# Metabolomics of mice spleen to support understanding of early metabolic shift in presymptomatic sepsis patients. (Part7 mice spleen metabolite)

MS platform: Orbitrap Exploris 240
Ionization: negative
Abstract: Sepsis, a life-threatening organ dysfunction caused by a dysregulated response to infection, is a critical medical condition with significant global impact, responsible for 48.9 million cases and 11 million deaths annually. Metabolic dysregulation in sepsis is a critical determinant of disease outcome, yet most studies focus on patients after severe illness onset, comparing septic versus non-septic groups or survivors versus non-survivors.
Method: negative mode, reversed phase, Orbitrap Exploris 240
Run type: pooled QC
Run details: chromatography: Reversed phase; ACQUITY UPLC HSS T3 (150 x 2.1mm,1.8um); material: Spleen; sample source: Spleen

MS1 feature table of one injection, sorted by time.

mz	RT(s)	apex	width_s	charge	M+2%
370.084	358	7.3e4	3	-	-
727.343	358	7.1e4	4	1	-
542.205	358	1.9e5	2	1	-
538.165	358	1.5e5	3	-	-
322.154	358	1.5e5	3	-	-
332.183	358	8.8e4	5	-	-
314.135	358	7.0e4	3	-	-
368.159	358	7.0e4	2	-	-
359.183	358	6.5e4	3	-	-
405.143	358	6.4e4	3	-	-
355.199	358	5.5e4	3	-	-
241.119	359	4.9e5	3	-	-
332.147	359	3.3e5	3	-	-
358.047	359	3.0e5	3	-	-
313.049	359	2.0e5	3	-	-
281.112	359	1.7e5	3	-	-
323.125	359	1.4e5	3	-	-
348.018	359	1.4e5	3	-	-
349.026	359	1.4e5	3	-	-
328.188	359	1.3e5	4	-	-
380.194	359	1.3e5	3	-	-
359.055	359	9.6e4	3	-	-
334.189	359	9.4e4	3	-	-
287.125	359	8.5e4	3	-	-
354.052	359	7.9e4	2	-	-
128.035	359	7.3e4	3	-	-
458.980	359	5.5e4	3	-	-
342.052	359	5.5e4	3	-	-
481.242	360	1.7e5	3	-	-
444.197	360	1.6e5	3	-	-
408.178	360	1.2e5	3	-	-
663.265	360	1.0e5	3	-	-
582.291	360	6.2e4	3	-	-
721.306	360	1.5e5	3	1	-
643.379	360	1.2e5	3	-	-
350.172	360	9.7e4	3	-	-
376.057	360	7.9e4	3	-	-
413.204	360	6.0e4	3	-	-
267.081	361	3.2e5	3	1	-
344.031	361	2.9e5	3	-	-
345.039	361	2.3e5	3	-	-
288.157	361	1.1e5	4	-	-
183.114	361	1.0e5	3	-	-
471.208	361	8.5e4	3	-	-
329.067	361	5.6e4	3	-	-
414.186	362	2.9e5	3	1	-
875.428	362	2.7e5	3	1	-
267.096	362	2.2e5	3	-	-
210.077	362	1.6e5	3	-	-
299.034	362	1.4e5	3	-	-
335.011	362	1.4e5	3	-	-
336.170	362	1.3e5	3	-	-
343.995	362	1.2e5	28	-	-
340.037	362	1.0e5	3	-	-
413.027	362	6.9e4	3	-	-
338.149	362	6.6e4	4	-	-
363.189	362	6.2e4	3	-	-
338.167	362	5.8e4	3	-	-
343.199	362	2.4e5	3	1	-
291.102	362	1.3e5	3	-	-
457.192	362	9.6e4	2	-	-
422.118	362	8.7e4	2	-	-
582.192	362	8.6e4	3	-	-
386.155	362	5.6e4	5	-	-
464.265	363	3.2e5	3	1	36
491.284	363	2.2e5	3	1	-
542.281	363	1.9e5	3	1	-
648.354	363	1.9e5	3	2	-
474.294	363	1.7e5	3	-	-
319.097	363	1.7e5	3	-	-
428.288	363	1.5e5	3	-	-
240.135	363	1.5e5	3	-	-
323.982	363	1.4e5	3	-	-
308.138	363	1.2e5	3	-	-
534.297	363	1.2e5	3	-	-
318.167	363	5.8e4	2	-	-
332.014	364	4.8e5	3	1	-
321.985	364	4.1e5	3	-	-
594.760	364	2.9e5	3	2	-
538.119	364	2.6e5	3	-	-
520.112	364	2.5e5	3	-	-
322.993	364	1.9e5	3	-	-
639.348	364	1.8e5	3	-	-
129.056	364	1.3e5	3	-	-
357.961	364	1.3e5	3	-	-
287.016	364	1.3e5	3	-	-
328.019	364	1.0e5	3	-	-
269.073	364	9.8e4	3	-	-
357.214	364	8.6e4	3	-	-
359.958	364	8.5e4	3	-	-
324.990	364	7.7e4	3	-	-
371.230	364	6.6e4	3	-	-
301.084	364	6.0e4	3	-	-
296.092	364	5.9e4	3	-	-
365.097	364	4.8e5	3	1	-
350.021	364	4.0e5	3	-	-
351.029	364	2.5e5	3	-	-
339.992	364	2.3e5	3	-	-
348.160	364	2.2e5	3	-	-
341.000	364	1.8e5	3	-	-
556.126	364	1.6e5	3	-	-
581.321	364	1.4e5	3	-	-
680.879	364	1.3e5	3	2	-
375.968	364	1.2e5	3	-	-
353.029	364	1.0e5	3	-	-
461.244	364	1.0e5	4	-	-
376.976	364	1.0e5	3	-	-
419.016	364	8.4e4	3	-	-
341.989	364	8.3e4	3	-	-
407.143	364	7.1e4	3	-	-
277.100	364	6.6e4	3	-	-
329.183	364	6.4e4	3	-	-
750.426	364	6.3e4	5	-	-
436.197	364	5.9e4	4	-	-
581.255	365	1.7e5	3	1	-
692.362	365	1.5e5	3	2	-
344.183	365	1.1e5	3	-	-
541.372	365	9.2e4	2	-	-
514.213	365	8.7e4	3	-	-
411.225	365	7.2e4	3	-	-
462.151	365	7.1e4	3	-	-
521.182	365	6.9e4	3	-	-
423.037	366	2.8e5	3	-	-
392.108	366	2.5e5	3	-	-
741.358	366	2.2e5	3	1	-
316.188	366	1.5e5	3	-	-
378.039	366	1.5e5	3	-	-
413.009	366	1.4e5	3	-	-
171.012	366	1.1e5	7	-	-
582.318	366	8.7e4	3	-	-
443.176	366	8.3e4	3	-	-
346.102	366	8.1e4	3	-	-
369.214	366	6.9e4	3	-	-
258.146	366	6.6e4	3	-	-
376.188	366	2.6e5	6	-	-
582.290	366	1.9e5	3	-	-
272.162	366	1.8e5	3	-	-
445.054	366	1.3e5	3	-	-
302.172	366	1.1e5	3	-	-
428.251	366	7.5e4	3	-	-
304.134	366	7.0e4	3	-	-
357.251	367	3.6e5	3	-	-
366.180	367	3.1e5	3	1	30
393.199	367	2.6e5	3	-	-
465.097	367	2.3e5	3	-	-
364.049	367	2.2e5	3	-	-
475.126	367	2.1e5	3	-	-
560.367	367	1.8e5	2	-	-
455.069	367	1.7e5	3	-	-
430.128	367	1.3e5	3	-	-
433.210	367	1.2e5	3	-	-
456.076	367	1.1e5	3	-	-
437.053	367	1.0e5	3	-	-
356.200	367	9.9e4	3	-	-
420.100	367	9.7e4	3	-	-
389.186	367	7.8e4	3	-	-
429.121	367	7.6e4	3	-	-
354.020	367	6.4e4	3	-	-
366.016	367	1.6e5	3	-	-
375.121	368	3.7e5	3	-	-
396.021	368	3.4e5	3	-	-
288.157	368	2.5e5	5	1	-
320.162	368	1.6e5	3	-	-
308.125	368	1.6e5	3	-	-
524.267	368	1.1e5	2	-	-
315.117	368	1.1e5	5	-	-
398.018	368	9.7e4	3	-	-
698.313	368	5.9e4	3	-	-
156.103	368	5.7e4	5	-	-
491.291	369	4.8e5	3	1	-
274.120	369	4.2e5	3	-	-
358.198	369	3.5e5	3	-	-
286.177	369	2.3e5	5	-	-
394.998	369	2.0e5	3	-	-
394.198	369	1.4e5	5	1	-
414.185	369	1.3e5	5	-	-
463.260	369	1.1e5	3	-	-
471.208	369	7.4e4	4	-	-
355.199	369	6.0e4	4	-	-
428.016	369	5.9e4	3	-	-
464.165	369	4.4e5	3	-	-
386.149	369	4.0e5	3	-	-
349.013	369	4.0e5	3	-	-
348.005	369	3.6e5	3	-	-
360.029	369	3.6e5	3	-	-
374.097	369	3.2e5	3	-	-
328.092	369	2.7e5	3	1	-
629.316	369	2.7e5	3	1	-
245.114	369	2.3e5	3	-	-
343.148	369	1.8e5	3	-	-
416.194	369	1.8e5	3	-	-
413.168	369	1.8e5	3	-	-
563.111	369	1.7e5	3	-	-
457.303	369	1.7e5	3	-	-
532.163	369	1.7e5	3	-	-
385.257	369	1.6e5	3	-	-
370.084	369	1.6e5	3	-	-
401.032	369	1.6e5	3	-	-
271.070	369	1.4e5	3	-	-
431.288	369	1.3e5	3	-	-
338.984	369	1.1e5	3	-	-
364.188	369	1.1e5	3	-	-
390.016	369	1.0e5	3	-	-
589.184	369	1.0e5	3	-	-
394.011	369	9.1e4	3	-	-
230.153	369	8.5e4	3	-	-
506.944	369	8.1e4	3	-	-
385.977	369	7.2e4	3	-	-
417.000	369	6.5e4	3	-	-
377.192	369	6.2e4	5	-	-
312.193	369	6.1e4	3	-	-
349.152	369	5.5e4	4	-	-
374.078	370	4.8e5	6	1	-
346.209	370	3.2e5	3	-	-
371.230	370	2.4e5	3	-	-
300.204	370	2.0e5	3	-	-
329.081	370	1.7e5	3	-	-
372.214	370	1.5e5	3	-	-
485.223	370	1.2e5	4	-	-
402.149	370	1.2e5	5	-	-
319.052	370	1.1e5	5	-	-
355.028	370	1.1e5	2	-	-
366.214	370	1.0e5	2	-	-
558.236	370	1.0e5	2	-	-
407.207	370	1.0e5	3	-	-
297.143	370	1.0e5	3	-	-
145.051	370	8.0e4	5	-	-
494.944	370	5.9e4	3	-	-
185.166	370	5.6e4	3	-	-
465.272	371	2.4e5	2	-	-
453.226	371	1.5e5	3	-	-
713.376	371	1.5e5	3	-	-
526.231	371	1.2e5	3	-	-
573.754	371	1.1e5	3	-	-
782.406	371	1.1e5	3	-	-
334.977	371	1.0e5	3	-	-
324.133	371	8.9e4	4	-	-
356.183	371	6.0e4	3	-	-
148.044	371	4.0e5	3	-	-
142.051	371	3.4e5	3	-	-
471.225	371	3.3e5	3	-	-
560.114	371	2.3e5	2	-	-
117.056	371	2.3e5	3	-	-
303.096	371	1.7e5	3	-	-
359.974	371	1.7e5	3	-	-
495.282	371	1.6e5	3	-	-
849.447	371	1.5e5	3	-	-
524.137	371	1.5e5	3	-	-
376.037	371	1.2e5	3	-	-
229.119	371	1.1e5	3	-	-
330.983	371	1.1e5	3	-	-
361.971	371	1.0e5	3	-	-
746.259	371	9.7e4	2	1	-
336.157	371	9.5e4	3	-	-
234.061	371	9.1e4	3	-	-
523.220	371	8.6e4	5	-	-
289.980	371	8.5e4	3	-	-
315.927	371	8.4e4	3	-	-
304.047	371	7.5e4	3	-	-
371.084	371	6.3e4	4	-	-
243.034	371	5.5e4	3	-	-
554.147	372	4.5e5	3	-	-
354.007	372	4.1e5	3	-	-
370.002	372	3.9e5	4	1	26
590.124	372	3.3e5	3	-	-
365.044	372	3.1e5	3	1	-
584.158	372	3.0e5	3	-	-
335.034	372	2.6e5	3	-	-
355.015	372	2.2e5	3	-	-
620.135	372	2.1e5	3	1	-
325.005	372	1.8e5	3	-	-
333.107	372	1.8e5	3	-	-
389.984	372	1.5e5	3	-	-
356.004	372	1.5e5	3	-	-
360.981	372	1.1e5	3	-	-
746.421	372	1.1e5	2	-	-
432.152	372	1.1e5	3	-	-
328.116	372	1.1e5	3	-	-
391.981	372	1.0e5	3	-	-
568.300	372	1.0e5	3	-	-
360.042	372	9.1e4	3	-	-
480.964	372	8.9e4	3	-	-
349.102	372	8.8e4	3	-	-
889.443	372	8.7e4	3	-	-
538.235	372	8.6e4	3	-	-
357.012	372	7.8e4	2	-	-
334.026	372	7.8e4	3	-	-
494.274	372	7.3e4	3	-	-
327.002	372	7.1e4	3	-	-
433.032	372	7.0e4	3	-	-
164.072	372	6.8e4	2	-	-
236.106	372	6.8e4	3	-	-
337.034	372	6.7e4	3	-	-
410.042	372	6.4e4	3	-	-
291.116	372	6.3e4	3	-	-
362.978	372	5.9e4	3	-	-
401.094	372	5.5e4	3	-	-
538.289	373	3.9e5	3	1	-
399.189	373	3.8e5	3	-	-
129.056	373	3.2e5	3	-	-
316.152	373	2.6e5	3	1	-
259.130	373	2.1e5	3	-	-
514.214	373	1.8e5	3	-	-
484.197	373	1.5e5	3	-	-
436.197	373	1.4e5	3	1	-
562.214	373	1.1e5	3	-	-
338.149	373	1.0e5	4	-	-
511.216	373	1.0e5	3	-	-
463.218	373	8.8e4	3	-	-
390.992	373	8.7e4	3	-	-
400.220	373	8.0e4	3	-	-
308.139	373	7.7e4	2	-	-
542.283	373	7.5e4	3	-	-
470.310	373	5.5e4	4	-	-
386.154	373	3.1e5	3	-	-
392.183	373	2.8e5	3	-	-
380.147	373	1.2e5	3	-	-
747.369	373	1.1e5	3	-	-
330.167	373	1.1e5	4	-	-
501.218	374	3.0e5	3	1	-
423.202	374	2.2e5	3	-	-
416.165	374	1.3e5	5	1	-
227.894	374	1.2e5	7	-	-
450.221	374	1.1e5	3	-	-
137.899	374	1.0e5	6	-	-
387.225	374	7.7e4	2	-	-
425.198	374	7.3e4	2	-	-
450.150	374	6.5e4	3	-	-
225.897	375	3.6e5	7	-	-
790.390	375	3.5e5	3	1	12
135.902	375	3.1e5	7	-	-
322.141	375	1.5e5	3	-	-
331.141	375	1.5e5	3	-	-
215.869	375	1.3e5	6	-	-
498.342	375	1.1e5	3	-	-
302.172	375	1.1e5	4	-	-
373.209	375	7.3e4	3	-	-
248.960	375	5.6e4	7	-	-
444.197	375	2.6e5	3	1	-
366.180	375	2.3e5	3	-	-
341.183	375	2.0e5	4	1	-
126.881	375	1.8e5	4	-	-
406.050	375	1.7e5	3	-	-
389.183	375	1.2e5	3	-	-
396.022	375	9.8e4	3	-	-
312.193	375	9.7e4	3	-	-
376.209	375	9.0e4	3	-	-
347.033	375	8.8e4	3	-	-
375.121	375	8.1e4	3	-	-
407.107	375	7.8e4	3	-	-
368.177	375	7.7e4	3	-	-
391.199	375	7.6e4	3	-	-
553.300	375	7.5e4	5	1	-
387.189	375	7.3e4	2	-	-
275.104	375	6.7e4	3	-	-
460.191	375	6.3e4	3	-	-
538.300	376	4.3e5	3	-	-
814.349	376	1.7e5	3	-	-
458.299	376	1.7e5	3	-	-
805.926	376	1.5e5	3	2	-
525.268	377	1.4e5	3	-	-
132.868	377	1.1e5	15	-	-
323.125	377	9.4e4	3	-	-
463.220	377	8.8e4	3	-	-
429.236	377	8.0e4	3	-	-
158.082	377	5.9e4	3	-	-
358.198	377	2.2e5	3	-	-
164.072	377	1.9e5	3	-	-
301.081	377	1.4e5	3	-	-
414.186	377	1.3e5	4	-	-
820.433	377	1.1e5	3	-	-
379.024	377	1.1e5	3	-	-
298.177	377	1.0e5	7	-	-
605.295	377	9.4e4	3	1	-
513.341	377	8.4e4	3	-	-
314.172	377	5.8e4	7	-	-
344.219	378	4.0e5	3	-	-
311.943	378	2.8e5	3	-	-
372.214	378	2.1e5	3	-	-
83.152	378	1.4e5	3	-	-
301.914	378	1.0e5	4	-	-
332.165	378	9.3e4	3	-	-
775.318	378	8.2e4	4	-	-
300.193	379	3.5e5	4	1	-
428.288	379	1.1e5	3	-	-
336.170	379	1.0e5	8	-	-
500.309	379	5.5e4	2	-	-
319.052	379	4.9e5	3	1	33
530.356	379	4.6e5	3	1	-
354.021	379	4.5e5	4	-	-
230.153	379	3.8e5	3	-	-
481.301	379	3.7e5	2	-	-
512.230	379	3.6e5	3	-	-
89.024	379	3.5e5	92	-	-
370.084	379	3.2e5	3	1	75
355.028	379	3.1e5	3	1	53
356.017	379	3.1e5	3	-	-
185.166	379	3.1e5	3	-	-
346.198	379	2.4e5	3	-	-
475.011	379	2.2e5	3	1	-
